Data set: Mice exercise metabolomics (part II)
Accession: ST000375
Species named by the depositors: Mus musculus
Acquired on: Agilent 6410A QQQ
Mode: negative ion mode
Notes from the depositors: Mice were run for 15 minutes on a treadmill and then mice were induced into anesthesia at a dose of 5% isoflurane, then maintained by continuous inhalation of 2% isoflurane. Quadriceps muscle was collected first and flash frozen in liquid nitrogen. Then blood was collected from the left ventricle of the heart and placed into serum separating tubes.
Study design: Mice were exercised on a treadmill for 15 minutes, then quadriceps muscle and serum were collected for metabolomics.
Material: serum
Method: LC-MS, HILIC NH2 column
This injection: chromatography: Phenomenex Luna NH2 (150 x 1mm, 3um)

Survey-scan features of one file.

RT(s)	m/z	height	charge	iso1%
1818	249.041	4.1e3	-	-
1821	283.267	3.2e3	-	-
1822	312.912	2.7e3	-	-
1824	172.960	7.6e3	-	-
1825	258.924	3.5e3	-	-
1825	233.928	2.3e3	-	-
1831	288.912	4.1e3	-	-
1835	247.045	9.3e3	-	-
1840	255.236	5.5e3	-	-
1849	115.079	2.3e3	-	-
1849	143.110	2.3e3	-	-
1854	194.908	2.6e3	-	-
1858	172.963	6.4e3	1	17
1860	255.236	6.8e3	-	-
1863	175.044	1.7e4	-	-
1865	210.932	5.1e3	-	-
1869	249.038	4.1e3	-	-
1871	248.975	6.8e3	-	-
1874	207.072	1.2e4	-	-
1874	249.041	3.9e3	1	14
1876	154.949	3.3e3	-	-
1883	261.060	3.0e3	-	-
1889	312.910	2.5e3	-	-
1891	249.038	4.2e3	-	-
1895	208.936	1.1e4	-	-
1896	966.001	4.9e3	-	-
1902	176.046	2.5e3	-	-
1908	285.102	2.9e3	1	23
1909	261.058	2.9e3	-	-
1910	210.933	4.9e3	-	-
1912	980.016	5.9e4	1	20
1912	955.972	4.4e4	1	21
1912	978.978	1.2e4	-	-
1912	805.987	6.2e3	1	27
1912	996.011	5.6e3	1	18
1912	119.035	4.8e3	-	-
1912	966.999	3.4e3	1	27
1912	982.995	3.0e3	1	20
1912	1040.040	2.7e3	1	33
1920	805.986	1.3e4	1	14
